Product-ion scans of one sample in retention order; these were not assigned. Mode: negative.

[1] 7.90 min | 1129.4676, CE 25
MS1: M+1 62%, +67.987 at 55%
> 40 % at m/z 857.5159, 398.9649.
10–40 % at m/z 330.9790, 466.9536, 303.2313.
≤ 10 % at m/z 255.2303, 553.2726, 144.8988, 284.2174, 649.9766, 110.9401, 112.9839, 241.0096, 257.9313.

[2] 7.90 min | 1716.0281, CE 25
> 40 % at m/z 857.5153.
10–40 % at m/z 241.0090, 255.2312, 303.2308, 391.2230, 857.3445.
≤ 10 % at m/z 553.2736, 1534.4031, 501.8828, 78.0175, 153.4835, 222.7727, 98.2728.

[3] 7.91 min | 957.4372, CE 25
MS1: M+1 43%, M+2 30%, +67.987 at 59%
> 40 % at m/z 625.2039, 657.1948, 957.4393, 312.9390, 673.2151, 96.9585.
10–40 % at m/z 386.9761, 326.9178, 859.5193, 858.5214, 294.9268, 230.1448, 335.6537, 315.7917.

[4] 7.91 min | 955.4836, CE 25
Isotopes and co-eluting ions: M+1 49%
> 40 % at m/z 857.5084, 96.9582.
10–40 % at m/z 303.2317, 391.2242.
≤ 10 % at m/z 909.3791, 902.5361, 428.6873, 251.8260.

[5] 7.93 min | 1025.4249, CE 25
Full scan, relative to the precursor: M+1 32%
> 40 % at m/z 625.2033, 657.1917, 362.9144, 957.4459, 673.1982, 110.9299.
10–40 % at m/z 214.0019, 270.1969, 749.3538, 151.1665, 918.0110.

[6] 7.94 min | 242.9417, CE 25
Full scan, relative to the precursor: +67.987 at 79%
> 40 % at m/z 174.9542.
10–40 % at m/z 146.9594.
≤ 10 % at m/z 110.0227.

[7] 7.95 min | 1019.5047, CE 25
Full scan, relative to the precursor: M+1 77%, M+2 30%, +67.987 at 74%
> 40 % at m/z 883.5305.
10–40 % at m/z 281.2463, 241.0103, 303.2312, 579.2933.
≤ 10 % at m/z 417.2377, 255.2307, 102.9552, 601.2676, 391.2267, 597.3026, 311.1479, 297.0378, 222.9981.

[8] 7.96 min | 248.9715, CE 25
> 40 % at m/z 248.9713, 112.9838.
≤ 10 % at m/z 180.9104, 230.7797, 136.9080.

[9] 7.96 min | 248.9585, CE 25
> 40 % at m/z 112.9838.
10–40 % at m/z 180.9106.

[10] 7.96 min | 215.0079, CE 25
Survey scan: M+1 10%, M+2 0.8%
> 40 % at m/z 215.0079.
≤ 10 % at m/z 214.9583, 215.1264.

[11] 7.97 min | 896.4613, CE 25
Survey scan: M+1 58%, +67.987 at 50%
> 40 % at m/z 327.2310, 760.4866.
10–40 % at m/z 253.2153, 828.4722, 283.2402, 112.9838.
≤ 10 % at m/z 850.4507, 83.8653, 322.9192, 540.1602, 350.3978.

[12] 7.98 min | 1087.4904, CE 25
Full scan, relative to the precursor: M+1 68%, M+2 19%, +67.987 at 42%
> 40 % at m/z 883.5303.
10–40 % at m/z 330.9781, 398.9644, 303.2304, 281.2462, 241.0097, 417.2391.
≤ 10 % at m/z 228.2884, 579.2912, 430.6541, 310.8900, 303.0553, 873.1807, 150.9797.

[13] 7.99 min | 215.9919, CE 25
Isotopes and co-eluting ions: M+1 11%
> 40 % at m/z 215.9919.
≤ 10 % at m/z 144.0073.

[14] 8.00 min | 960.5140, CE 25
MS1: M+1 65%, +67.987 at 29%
> 40 % at m/z 112.9837.
10–40 % at m/z 834.5184.
≤ 10 % at m/z 180.9718, 288.0794, 460.7023, 255.2322, 432.1402, 488.7618, 253.8104.

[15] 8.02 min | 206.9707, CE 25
> 40 % at m/z 162.9810, 206.9709.
10–40 % at m/z 118.9913.
≤ 10 % at m/z 121.0279, 161.0436, 164.8941.

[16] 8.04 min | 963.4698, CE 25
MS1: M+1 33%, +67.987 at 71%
> 40 % at m/z 417.0094.
10–40 % at m/z 398.9993, 655.2371, 679.2326, 236.9460, 371.0031.
≤ 10 % at m/z 230.2336, 609.2344, 254.9579, 470.3807, 342.9773, 200.8438, 79.0602.

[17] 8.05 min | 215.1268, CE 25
> 40 % at m/z 215.0078.
≤ 10 % at m/z 214.9581, 215.1261, 215.0558.

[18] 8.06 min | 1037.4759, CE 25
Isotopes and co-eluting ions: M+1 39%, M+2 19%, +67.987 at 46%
> 40 % at m/z 833.5134.
10–40 % at m/z 398.9645, 330.9794, 241.0109.
≤ 10 % at m/z 391.2231, 255.2315, 553.2736, 279.2315, 310.9492, 262.9922, 152.9947, 110.9262, 329.9937, 222.9999.

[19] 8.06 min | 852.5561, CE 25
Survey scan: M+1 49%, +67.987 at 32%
> 40 % at m/z 255.2307, 171.1006, 201.1111, 125.0954.
10–40 % at m/z 157.1210, 187.0956.
≤ 10 % at m/z 480.3027, 634.4052, 664.4255, 147.1423, 224.0677, 168.0379.

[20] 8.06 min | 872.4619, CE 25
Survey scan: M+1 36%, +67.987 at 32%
> 40 % at m/z 804.4738.
10–40 % at m/z 518.2480, 391.2232, 872.4728, 255.2305, 152.9937, 717.4402.
≤ 10 % at m/z 566.2438, 303.2318, 262.0071, 658.2810, 431.2139, 80.8717, 109.9686.

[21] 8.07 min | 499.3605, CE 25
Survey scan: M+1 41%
> 40 % at m/z 125.0952, 255.2309, 187.0951, 261.1325, 499.3651.
10–40 % at m/z 243.1226, 294.8865, 158.9759.
≤ 10 % at m/z 97.0639, 169.0862, 91.0067, 278.0232, 226.9598.

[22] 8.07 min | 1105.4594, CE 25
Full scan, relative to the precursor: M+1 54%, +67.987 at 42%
> 40 % at m/z 833.5135, 398.9658.
10–40 % at m/z 330.9796, 241.0096, 466.9569.
≤ 10 % at m/z 833.3429, 269.2660, 262.9890, 1030.1293, 112.9838, 556.9370, 251.1140, 191.2435, 638.9647.

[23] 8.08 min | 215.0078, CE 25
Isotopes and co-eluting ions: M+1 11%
> 40 % at m/z 215.0079.
≤ 10 % at m/z 215.0565, 215.0463, 214.9590, 215.1277.

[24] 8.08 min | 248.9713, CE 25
> 40 % at m/z 248.9713, 112.9838.
10–40 % at m/z 180.9102.
≤ 10 % at m/z 180.9705, 136.9077.

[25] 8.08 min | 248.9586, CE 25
> 40 % at m/z 112.9838.
10–40 % at m/z 180.9106.
≤ 10 % at m/z 136.9082, 154.9725.

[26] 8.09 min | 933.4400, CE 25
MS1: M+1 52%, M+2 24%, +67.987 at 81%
> 40 % at m/z 933.4363, 649.2050, 657.1926, 625.2059, 312.9399.
10–40 % at m/z 547.3028, 266.0572, 788.9233, 869.0146, 183.7812.

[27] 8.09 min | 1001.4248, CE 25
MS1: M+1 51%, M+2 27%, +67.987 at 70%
> 40 % at m/z 649.2042, 933.4379, 625.2000, 144.8798, 867.4139, 412.4892, 83.0441, 931.9677, 110.9256, 80.9043.

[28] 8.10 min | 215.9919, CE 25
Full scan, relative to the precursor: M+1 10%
> 40 % at m/z 215.9919.
≤ 10 % at m/z 144.0071.

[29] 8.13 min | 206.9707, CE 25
> 40 % at m/z 162.9810, 206.9709.
10–40 % at m/z 118.9913.
≤ 10 % at m/z 121.0277, 161.0440, 164.8939.

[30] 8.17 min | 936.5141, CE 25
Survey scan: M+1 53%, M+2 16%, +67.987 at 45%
> 40 % at m/z 112.9838.
≤ 10 % at m/z 180.9709, 279.2315, 110.9209, 126.9021, 740.5185.

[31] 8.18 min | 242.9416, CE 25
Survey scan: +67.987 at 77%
> 40 % at m/z 174.9542.
10–40 % at m/z 146.9593.
≤ 10 % at m/z 110.0231.

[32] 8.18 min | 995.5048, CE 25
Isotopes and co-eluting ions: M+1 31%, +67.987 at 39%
> 40 % at m/z 859.5283.
10–40 % at m/z 279.2300, 281.2470, 102.9548, 241.0097.
≤ 10 % at m/z 579.2913, 640.4515, 417.2350, 458.6997, 167.1007, 553.4477.

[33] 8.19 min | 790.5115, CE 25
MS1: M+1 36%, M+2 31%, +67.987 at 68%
> 40 % at m/z 279.2310, 303.2307.
10–40 % at m/z 253.2146, 740.5181.
≤ 10 % at m/z 504.3053, 478.2935, 259.2410, 224.0684, 230.2382, 638.7925, 168.0396, 207.9367.

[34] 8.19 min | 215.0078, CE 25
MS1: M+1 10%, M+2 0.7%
> 40 % at m/z 215.0078.
≤ 10 % at m/z 215.0573, 215.1263, 214.9596, 215.0469, 214.9687.

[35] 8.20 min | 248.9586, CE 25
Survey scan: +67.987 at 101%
> 40 % at m/z 112.9838.
10–40 % at m/z 180.9102.
≤ 10 % at m/z 180.9701.

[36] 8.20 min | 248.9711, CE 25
> 40 % at m/z 248.9712, 112.9838.
10–40 % at m/z 180.9105.
≤ 10 % at m/z 110.9266.

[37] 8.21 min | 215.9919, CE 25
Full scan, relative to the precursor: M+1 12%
> 40 % at m/z 215.9914.
≤ 10 % at m/z 144.0072.

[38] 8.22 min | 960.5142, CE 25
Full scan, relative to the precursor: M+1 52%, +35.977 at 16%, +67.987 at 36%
> 40 % at m/z 112.9838.
≤ 10 % at m/z 180.9709, 286.1882.

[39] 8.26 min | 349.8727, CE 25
> 40 % at m/z 349.8719.
10–40 % at m/z 126.9033.
≤ 10 % at m/z 265.1456.

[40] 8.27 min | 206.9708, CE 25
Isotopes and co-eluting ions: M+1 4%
> 40 % at m/z 162.9810, 206.9709.
10–40 % at m/z 118.9913.
≤ 10 % at m/z 121.0276, 164.8931.

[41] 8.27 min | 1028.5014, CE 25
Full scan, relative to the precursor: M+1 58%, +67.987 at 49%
> 40 % at m/z 112.9838.
≤ 10 % at m/z 180.9707, 248.9592, 889.6101, 850.7148, 128.1511, 262.2469, 110.9207, 400.4075.

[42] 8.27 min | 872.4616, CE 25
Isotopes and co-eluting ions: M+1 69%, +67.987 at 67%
> 40 % at m/z 303.2307, 736.4874.
10–40 % at m/z 253.2147, 804.4758.
≤ 10 % at m/z 450.2599, 112.9835, 269.2471, 259.2395, 152.9940, 391.2191, 110.9170.

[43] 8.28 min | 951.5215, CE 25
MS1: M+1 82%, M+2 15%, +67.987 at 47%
> 40 % at m/z 883.5287.
10–40 % at m/z 283.2607, 241.0101, 581.3079, 301.2159.
≤ 10 % at m/z 419.2552, 102.9552, 152.9945, 126.9032, 511.2708, 849.9973, 307.9429, 137.1317, 782.9435.

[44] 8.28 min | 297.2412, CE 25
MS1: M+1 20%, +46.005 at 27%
> 40 % at m/z 297.2409.
≤ 10 % at m/z 160.9742.

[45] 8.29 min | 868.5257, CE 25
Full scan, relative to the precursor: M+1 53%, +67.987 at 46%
> 40 % at m/z 112.9838.
≤ 10 % at m/z 301.5355, 168.0413, 172.7094, 95.7240, 110.9369, 82.1478.

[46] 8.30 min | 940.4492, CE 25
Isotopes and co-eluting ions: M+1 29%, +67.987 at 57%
> 40 % at m/z 303.2296, 736.4878, 112.9839.
10–40 % at m/z 804.4701, 253.2145, 826.3817, 565.3128.

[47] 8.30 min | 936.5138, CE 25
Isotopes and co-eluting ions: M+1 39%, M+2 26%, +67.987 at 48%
> 40 % at m/z 112.9838.
10–40 % at m/z 868.4506.
≤ 10 % at m/z 168.0414, 180.9718, 115.0106, 122.1427, 389.3942, 133.0849.

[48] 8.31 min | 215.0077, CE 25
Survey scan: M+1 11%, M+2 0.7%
> 40 % at m/z 215.0079.
≤ 10 % at m/z 214.9592, 215.0563.

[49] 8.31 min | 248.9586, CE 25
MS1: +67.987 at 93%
> 40 % at m/z 112.9838.
10–40 % at m/z 180.9105.
≤ 10 % at m/z 136.9080.

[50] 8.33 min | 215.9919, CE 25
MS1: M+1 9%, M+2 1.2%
> 40 % at m/z 215.9914.
≤ 10 % at m/z 144.0071.

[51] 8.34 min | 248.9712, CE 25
> 40 % at m/z 248.9713, 112.9838.
10–40 % at m/z 180.9104.
≤ 10 % at m/z 126.9034.

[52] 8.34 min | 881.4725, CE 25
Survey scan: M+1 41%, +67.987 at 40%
> 40 % at m/z 745.4987, 279.2309.
10–40 % at m/z 255.2311.
≤ 10 % at m/z 152.9942, 813.4828, 758.0187, 843.8659, 745.6377.

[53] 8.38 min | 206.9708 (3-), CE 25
> 40 % at m/z 162.9810, 206.9708.
10–40 % at m/z 118.9912.
≤ 10 % at m/z 121.0276, 161.0442, 164.8941.

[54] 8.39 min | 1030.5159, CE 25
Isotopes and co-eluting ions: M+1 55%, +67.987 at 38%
> 40 % at m/z 112.9838.
10–40 % at m/z 180.9711.
≤ 10 % at m/z 248.9578, 171.1980, 458.8802, 511.5321, 528.2341, 122.1219.

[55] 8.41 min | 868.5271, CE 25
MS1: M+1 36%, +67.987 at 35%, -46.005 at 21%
> 40 % at m/z 112.9838.
≤ 10 % at m/z 110.9315, 470.2603, 110.0530, 190.7751, 244.0170.

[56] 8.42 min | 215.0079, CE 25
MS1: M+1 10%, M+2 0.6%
> 40 % at m/z 215.0078.
≤ 10 % at m/z 215.0567.

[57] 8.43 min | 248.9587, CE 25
> 40 % at m/z 112.9838.
10–40 % at m/z 180.9104.

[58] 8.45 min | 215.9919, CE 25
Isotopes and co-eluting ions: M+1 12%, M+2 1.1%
> 40 % at m/z 215.9918.
≤ 10 % at m/z 144.0071.

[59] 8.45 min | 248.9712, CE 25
> 40 % at m/z 112.9838, 248.9713.
10–40 % at m/z 180.9107.
≤ 10 % at m/z 198.9214, 136.9081.

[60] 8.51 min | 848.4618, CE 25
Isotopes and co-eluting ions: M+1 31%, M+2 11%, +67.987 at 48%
> 40 % at m/z 279.2309, 712.4901.
10–40 % at m/z 253.2163, 780.4704.
≤ 10 % at m/z 112.9837, 450.2589, 281.2450, 155.8039, 412.6913, 98.0466.

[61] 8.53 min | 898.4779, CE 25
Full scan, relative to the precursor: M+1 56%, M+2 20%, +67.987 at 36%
> 40 % at m/z 303.2311, 762.5029.
10–40 % at m/z 279.2318, 830.4920, 295.2620, 241.0102, 152.9940.
≤ 10 % at m/z 476.2736, 303.1924, 112.9834, 852.4420, 431.2553, 259.2404, 81.0966.

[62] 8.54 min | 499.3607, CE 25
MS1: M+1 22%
> 40 % at m/z 255.2311, 125.0954, 243.1212, 187.0956.
10–40 % at m/z 499.3627, 261.1323, 294.8847.
≤ 10 % at m/z 158.9772, 228.8346, 226.9648, 228.8571, 269.2122, 97.0644, 470.4361.

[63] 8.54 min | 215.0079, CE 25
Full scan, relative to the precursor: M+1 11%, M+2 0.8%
> 40 % at m/z 215.0078.
≤ 10 % at m/z 214.9591, 215.0463, 215.1271, 215.0571.

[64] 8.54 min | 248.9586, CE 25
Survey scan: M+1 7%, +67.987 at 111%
> 40 % at m/z 112.9838.
10–40 % at m/z 180.9107.

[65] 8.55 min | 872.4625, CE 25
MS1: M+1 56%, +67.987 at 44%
> 40 % at m/z 301.2152, 736.4894.
10–40 % at m/z 255.2313, 804.4706, 257.2247, 241.0088, 112.9837, 303.2297, 452.2719.
≤ 10 % at m/z 269.2462, 270.2514, 359.1810, 458.2894, 205.2274.

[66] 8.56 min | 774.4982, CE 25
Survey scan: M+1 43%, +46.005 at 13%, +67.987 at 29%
> 40 % at m/z 281.2465, 327.2305, 267.2314, 282.2497.
10–40 % at m/z 283.2407, 464.2766.
≤ 10 % at m/z 714.5027, 140.0095, 251.1992, 298.7816, 276.2242, 693.5443, 450.9271, 196.0349.

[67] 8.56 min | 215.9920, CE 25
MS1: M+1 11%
> 40 % at m/z 215.9917.
≤ 10 % at m/z 144.0071.

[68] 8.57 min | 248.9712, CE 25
> 40 % at m/z 248.9714, 112.9838.
10–40 % at m/z 180.9106.

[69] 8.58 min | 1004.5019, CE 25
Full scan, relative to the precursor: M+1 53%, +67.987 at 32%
> 40 % at m/z 112.9838.
10–40 % at m/z 180.9712.
≤ 10 % at m/z 248.9579, 248.8983, 173.2240, 242.0047, 80.0133, 136.9075.

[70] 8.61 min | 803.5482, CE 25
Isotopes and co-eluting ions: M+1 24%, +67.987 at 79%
> 40 % at m/z 278.2191, 277.2157, 743.5286, 279.2218.
10–40 % at m/z 256.2344, 255.2305, 257.2362, 280.2239.
≤ 10 % at m/z 322.0030, 312.8820, 182.0035, 341.7587, 171.1575.

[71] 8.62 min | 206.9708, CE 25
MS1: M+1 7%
> 40 % at m/z 162.9809, 206.9709.
10–40 % at m/z 118.9912.
≤ 10 % at m/z 121.0281, 164.8938, 161.0438.

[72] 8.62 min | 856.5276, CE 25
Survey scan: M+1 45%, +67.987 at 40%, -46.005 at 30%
> 40 % at m/z 112.9838.
≤ 10 % at m/z 96.9582, 634.6944, 461.2440, 839.4650, 202.9447, 505.3519.

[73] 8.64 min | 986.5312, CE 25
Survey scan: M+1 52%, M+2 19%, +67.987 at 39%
> 40 % at m/z 112.9839.
≤ 10 % at m/z 180.9715, 174.9537, 790.5322.

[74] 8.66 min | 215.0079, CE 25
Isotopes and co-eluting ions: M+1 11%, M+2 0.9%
> 40 % at m/z 215.0079.
≤ 10 % at m/z 214.9587.

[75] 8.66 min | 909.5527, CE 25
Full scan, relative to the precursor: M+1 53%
> 40 % at m/z 909.5449, 102.9550.
10–40 % at m/z 241.0101, 327.2305, 283.2661, 419.2539, 581.3074.
≤ 10 % at m/z 152.9941, 222.9998, 297.0368, 599.3132, 78.9571, 545.5427, 315.0446.

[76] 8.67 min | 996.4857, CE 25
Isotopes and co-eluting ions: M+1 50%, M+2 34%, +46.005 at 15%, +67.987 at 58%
> 40 % at m/z 146.9368, 190.9264.
10–40 % at m/z 102.9470.
≤ 10 % at m/z 688.3864, 636.0403, 941.1375, 904.3761, 102.9229, 274.7727, 87.9239.

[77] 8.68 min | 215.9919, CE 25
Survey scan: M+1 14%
> 40 % at m/z 215.9916.
≤ 10 % at m/z 144.0071.

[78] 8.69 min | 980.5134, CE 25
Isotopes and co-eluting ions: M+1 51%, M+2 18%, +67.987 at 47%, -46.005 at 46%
> 40 % at m/z 174.9542.
10–40 % at m/z 146.9593.
≤ 10 % at m/z 118.9647, 189.0053.

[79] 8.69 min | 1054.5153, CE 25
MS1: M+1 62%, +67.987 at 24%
> 40 % at m/z 112.9838.
≤ 10 % at m/z 180.9713, 248.9593, 248.8964, 144.8733, 981.5255, 282.7095, 85.0437, 211.9603, 272.9292, 507.0500.

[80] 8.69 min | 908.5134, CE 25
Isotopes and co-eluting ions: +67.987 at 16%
> 40 % at m/z 102.9550.
≤ 10 % at m/z 544.6045, 338.9017, 548.3773, 113.1286.

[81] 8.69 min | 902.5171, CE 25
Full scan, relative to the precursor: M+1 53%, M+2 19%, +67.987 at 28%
> 40 % at m/z 96.9583.
≤ 10 % at m/z 79.9555, 864.1762.

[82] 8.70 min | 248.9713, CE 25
> 40 % at m/z 248.9713.
≤ 10 % at m/z 112.9842, 137.1155, 208.1537, 92.0080.

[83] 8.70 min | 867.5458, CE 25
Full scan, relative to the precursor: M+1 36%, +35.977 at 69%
> 40 % at m/z 301.5201, 301.5617, 98.2574.
10–40 % at m/z 313.8476, 734.8854, 435.7587.

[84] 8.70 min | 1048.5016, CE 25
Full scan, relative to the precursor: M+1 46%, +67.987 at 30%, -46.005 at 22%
> 40 % at m/z 174.9541.
10–40 % at m/z 146.9595.
≤ 10 % at m/z 242.9404, 320.1703, 971.0096, 594.9336, 529.3937, 429.0319, 203.8750.

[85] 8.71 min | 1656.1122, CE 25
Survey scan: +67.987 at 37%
> 40 % at m/z 790.5344, 327.2306, 255.2311.
10–40 % at m/z 283.2410, 480.3064.
≤ 10 % at m/z 791.5391, 168.0414, 229.1946, 87.8362, 301.5374, 328.2339, 224.0678, 850.5553.

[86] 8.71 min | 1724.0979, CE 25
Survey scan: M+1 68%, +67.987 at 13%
> 40 % at m/z 112.9839.
10–40 % at m/z 301.5501.
≤ 10 % at m/z 790.5283, 327.2296, 161.4481, 1450.2240, 271.4365, 221.9583, 208.7737, 536.3929, 547.6220, 530.8463, 154.0255, 110.9183.

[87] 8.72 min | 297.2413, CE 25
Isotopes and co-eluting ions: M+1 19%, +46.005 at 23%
> 40 % at m/z 297.2411.
≤ 10 % at m/z 106.0415.

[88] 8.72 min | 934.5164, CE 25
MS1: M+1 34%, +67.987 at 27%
> 40 % at m/z 128.9574, 126.9033, 327.2310, 790.5345.
10–40 % at m/z 426.9364, 676.4677, 497.9253, 106.0478.

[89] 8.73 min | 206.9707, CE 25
> 40 % at m/z 162.9809, 206.9708.
10–40 % at m/z 118.9911.
≤ 10 % at m/z 121.0274.

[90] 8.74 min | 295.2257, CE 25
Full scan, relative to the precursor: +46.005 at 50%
> 40 % at m/z 295.2256.
10–40 % at m/z 158.9767.
≤ 10 % at m/z 251.2384, 277.2149.

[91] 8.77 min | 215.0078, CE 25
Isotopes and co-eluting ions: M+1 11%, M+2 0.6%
> 40 % at m/z 215.0078.
≤ 10 % at m/z 214.9582.

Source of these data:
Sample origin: Mus musculus
MS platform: Thermo Q Exactive Plus Orbitrap
Time: 16 weeks
Method: negative mode, reversed phase C18
Genotype: LBP overexpression knock-in (LBP KI/KI)
Treatment: normal diet
Material: liver
Run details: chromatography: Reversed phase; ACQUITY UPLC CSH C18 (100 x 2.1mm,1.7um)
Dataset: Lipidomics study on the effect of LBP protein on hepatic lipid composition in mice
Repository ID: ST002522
